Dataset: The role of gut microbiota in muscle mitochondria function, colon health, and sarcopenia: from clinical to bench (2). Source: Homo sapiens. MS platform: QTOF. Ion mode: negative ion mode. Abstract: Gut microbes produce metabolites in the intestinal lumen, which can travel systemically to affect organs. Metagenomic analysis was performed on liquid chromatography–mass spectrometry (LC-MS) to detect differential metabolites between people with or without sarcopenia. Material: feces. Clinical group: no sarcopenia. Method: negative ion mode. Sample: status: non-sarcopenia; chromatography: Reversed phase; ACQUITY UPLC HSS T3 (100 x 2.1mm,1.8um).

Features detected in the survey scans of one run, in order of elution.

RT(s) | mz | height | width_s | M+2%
105 | 199.059 | 7.9e2 | 3 | -
105 | 267.936 | 7.1e2 | 3 | -
105 | 183.878 | 2.7e2 | 2 | -
105 | 290.009 | 6.6e2 | 4 | -
105 | 187.108 | 3.6e2 | 4 | -
105 | 232.975 | 3.3e2 | 8 | -
106 | 115.041 | 7.8e2 | 7 | -
106 | 217.119 | 4.3e2 | 6 | -
106 | 214.880 | 2.9e2 | 6 | -
107 | 304.035 | 6.7e2 | 8 | -
107 | 117.020 | 5.3e2 | 62 | -
107 | 203.027 | 4.6e2 | 7 | -
108 | 365.920 | 9.8e2 | 7 | -
108 | 423.064 | 6.7e2 | 6 | -
108 | 460.102 | 6.3e2 | 5 | -
108 | 436.057 | 6.3e2 | 6 | -
108 | 222.025 | 5.8e2 | 7 | -
108 | 233.974 | 5.2e2 | 6 | -
108 | 438.029 | 4.9e2 | 6 | -
108 | 291.031 | 4.0e2 | 6 | -
108 | 193.816 | 3.8e2 | 37 | -
108 | 419.095 | 3.8e2 | 5 | -
108 | 431.059 | 3.4e2 | 3 | -
108 | 369.028 | 1.2e3 | 12 | -
108 | 99.082 | 8.2e2 | 4 | -
108 | 649.218 | 7.1e2 | 2 | -
108 | 451.056 | 5.5e2 | 3 | -
108 | 103.055 | 4.7e2 | 2 | -
108 | 401.090 | 4.6e2 | 5 | -
108 | 201.834 | 4.3e2 | 10 | -
108 | 239.057 | 4.1e2 | 7 | -
108 | 363.075 | 3.8e2 | 3 | -
108 | 197.046 | 3.8e2 | 3 | -
108 | 216.007 | 3.8e2 | 3 | -
108 | 288.941 | 3.6e2 | 3 | -
108 | 416.008 | 3.3e2 | 3 | -
108 | 406.117 | 3.1e2 | 2 | -
108 | 280.974 | 2.7e2 | 4 | -
109 | 301.917 | 1.2e3 | 4 | -
109 | 330.131 | 1.1e3 | 3 | -
109 | 258.020 | 1.1e3 | 7 | -
109 | 270.941 | 7.9e2 | 5 | -
109 | 329.952 | 7.4e2 | 7 | -
109 | 230.013 | 7.2e2 | 6 | -
109 | 307.009 | 6.5e2 | 8 | -
109 | 374.066 | 6.1e2 | 5 | -
109 | 267.008 | 5.7e2 | 9 | -
109 | 284.021 | 5.3e2 | 3 | -
109 | 377.045 | 5.3e2 | 6 | -
109 | 175.025 | 5.2e2 | 10 | -
109 | 490.175 | 4.6e2 | 2 | -
109 | 453.196 | 4.3e2 | 3 | -
109 | 254.975 | 4.0e2 | 2 | -
109 | 485.147 | 3.8e2 | 4 | -
109 | 291.107 | 3.6e2 | 2 | -
109 | 325.104 | 3.5e2 | 4 | -
109 | 278.987 | 3.2e2 | 4 | -
109 | 342.077 | 1.3e3 | 5 | -
109 | 177.845 | 1.2e3 | 7 | -
109 | 327.955 | 1.1e3 | 8 | -
109 | 179.841 | 1.1e3 | 6 | -
109 | 268.944 | 1.1e3 | 6 | -
109 | 141.056 | 9.4e2 | 5 | -
109 | 332.928 | 8.5e2 | 5 | -
109 | 520.115 | 6.5e2 | 5 | -
109 | 295.962 | 6.4e2 | 7 | -
109 | 289.941 | 6.1e2 | 6 | -
109 | 421.066 | 5.3e2 | 5 | -
109 | 181.839 | 5.3e2 | 18 | -
109 | 258.145 | 4.6e2 | 4 | -
109 | 439.033 | 4.2e2 | 5 | -
109 | 472.025 | 4.0e2 | 6 | -
109 | 191.055 | 3.9e2 | 7 | -
109 | 256.975 | 3.4e2 | 13 | -
110 | 95.051 | 1.1e3 | 5 | -
110 | 312.965 | 6.3e2 | 7 | -
110 | 572.113 | 5.9e2 | 3 | -
110 | 396.045 | 5.8e2 | 6 | -
110 | 175.062 | 5.5e2 | 5 | -
110 | 236.985 | 2.9e2 | 4 | -
110 | 139.873 | 2.8e2 | 4 | -
110 | 345.999 | 5.4e2 | 7 | -
111 | 201.030 | 1.2e3 | 8 | -
111 | 388.091 | 9.3e2 | 6 | -
111 | 339.007 | 5.0e2 | 7 | -
111 | 361.073 | 4.2e2 | 6 | -
111 | 180.830 | 3.5e2 | 13 | -
111 | 311.989 | 3.2e2 | 5 | -
111 | 156.066 | 3.1e2 | 8 | -
111 | 108.020 | 8.6e2 | 2 | -
111 | 353.971 | 5.5e2 | 8 | -
111 | 93.035 | 4.9e2 | 3 | -
111 | 389.106 | 4.3e2 | 4 | -
111 | 270.171 | 3.5e2 | 4 | -
112 | 385.160 | 1.0e3 | 3 | -
112 | 277.060 | 9.9e2 | 3 | -
112 | 187.108 | 5.2e2 | 6 | -
112 | 337.010 | 5.0e2 | 6 | -
112 | 403.920 | 4.5e2 | 3 | -
112 | 401.924 | 4.3e2 | 2 | -
112 | 277.014 | 3.5e2 | 5 | -
112 | 304.078 | 3.1e2 | 2 | -
112 | 279.057 | 2.8e2 | 2 | -
112 | 334.035 | 1.0e3 | 8 | -
112 | 309.991 | 6.9e2 | 9 | -
112 | 365.947 | 5.1e2 | 3 | -
113 | 241.082 | 1.1e3 | 3 | -
113 | 301.060 | 5.8e2 | 11 | -
113 | 261.006 | 7.0e2 | 10 | -
113 | 231.135 | 5.4e2 | 4 | -
114 | 259.129 | 4.7e2 | 2 | -
114 | 223.840 | 4.0e2 | 8 | -
114 | 259.995 | 3.5e2 | 8 | -
114 | 201.124 | 1.1e3 | 5 | -
114 | 240.051 | 3.3e2 | 3 | -
115 | 179.038 | 4.2e2 | 5 | -
115 | 186.856 | 3.5e2 | 3 | -
116 | 225.929 | 8.4e2 | 49 | -
116 | 269.913 | 5.6e2 | 50 | -
116 | 384.934 | 3.9e2 | 30 | -
116 | 214.880 | 2.6e2 | 3 | -
117 | 165.913 | 7.2e2 | 30 | -
117 | 291.988 | 5.2e2 | 48 | -
117 | 281.248 | 3.4e2 | 15 | -
117 | 243.897 | 5.9e2 | 29 | -
117 | 283.039 | 4.6e2 | 7 | -
118 | 125.025 | 4.8e2 | 4 | -
118 | 227.904 | 3.8e2 | 20 | -
118 | 379.057 | 7.6e2 | 15 | -
118 | 236.056 | 4.1e2 | 5 | -
119 | 245.895 | 3.5e2 | 6 | -
119 | 193.815 | 3.7e2 | 9 | -
119 | 89.025 | 2.7e2 | 6 | -
120 | 97.960 | 4.3e2 | 36 | -
120 | 955.969 | 2.9e2 | 3 | -
120 | 114.056 | 2.9e2 | 7 | -
121 | 158.082 | 7.2e2 | 3 | -
121 | 359.074 | 4.8e2 | 14 | -
121 | 205.054 | 4.5e2 | 3 | -
121 | 229.155 | 4.4e2 | 5 | -
121 | 257.897 | 8.6e2 | 4 | -
122 | 293.873 | 1.0e3 | 4 | -
122 | 291.876 | 9.7e2 | 3 | -
122 | 250.983 | 3.9e2 | 3 | -
122 | 295.870 | 3.5e2 | 3 | -
122 | 113.025 | 8.3e2 | 4 | -
122 | 259.129 | 8.0e2 | 4 | -
122 | 203.038 | 4.5e2 | 2 | -
123 | 378.944 | 8.1e2 | 3 | -
123 | 88.041 | 5.6e2 | 3 | -
123 | 146.083 | 1.1e3 | 3 | -
123 | 297.084 | 1.1e3 | 2 | -
123 | 306.991 | 1.0e3 | 3 | -
123 | 342.967 | 7.6e2 | 3 | -
123 | 281.099 | 6.5e2 | 3 | -
123 | 380.941 | 6.2e2 | 3 | -
123 | 271.015 | 5.1e2 | 2 | -
123 | 344.966 | 4.4e2 | 2 | -
123 | 308.988 | 3.9e2 | 2 | -
123 | 338.051 | 3.6e2 | 2 | -
123 | 186.884 | 3.0e2 | 4 | -
124 | 186.856 | 3.7e2 | 15 | -
124 | 180.831 | 3.6e2 | 5 | -
125 | 141.017 | 5.2e2 | 47 | -
125 | 121.923 | 3.3e2 | 5 | -
125 | 167.909 | 2.9e2 | 3 | -
125 | 192.066 | 5.8e2 | 3 | -
125 | 130.943 | 4.5e2 | 37 | -
126 | 192.958 | 6.2e2 | 22 | -
126 | 210.900 | 4.4e2 | 48 | -
126 | 197.903 | 3.9e2 | 17 | -
126 | 238.072 | 3.4e2 | 4 | -
126 | 166.866 | 3.1e2 | 3 | -
127 | 122.894 | 1.2e3 | 91 | -
127 | 393.892 | 3.3e2 | 19 | -
127 | 983.990 | 2.7e2 | 8 | -
127 | 198.907 | 2.8e2 | 6 | -
128 | 239.056 | 3.8e2 | 3 | -
128 | 429.907 | 2.8e2 | 2 | -
128 | 181.839 | 3.1e2 | 7 | -
129 | 232.975 | 5.3e2 | 48 | -
129 | 195.933 | 4.9e2 | 44 | -
129 | 281.248 | 3.2e2 | 2 | -
129 | 245.896 | 2.9e2 | 7 | -
130 | 241.920 | 6.1e2 | 5 | -
130 | 305.043 | 5.2e2 | 5 | -
130 | 243.917 | 4.7e2 | 4 | -
130 | 236.056 | 4.3e2 | 4 | -
132 | 194.928 | 1.1e3 | 29 | -
132 | 184.884 | 4.3e2 | 17 | -
132 | 189.076 | 4.1e2 | 5 | -
132 | 203.833 | 2.9e2 | 7 | -
133 | 374.108 | 5.9e2 | 3 | -
133 | 124.891 | 4.8e2 | 35 | -
133 | 415.179 | 4.3e2 | 8 | -
133 | 186.882 | 3.7e2 | 9 | -
133 | 311.077 | 3.1e2 | 3 | -
134 | 94.030 | 4.6e2 | 5 | -
134 | 157.014 | 2.8e2 | 3 | -
134 | 316.150 | 3.2e2 | 3 | -
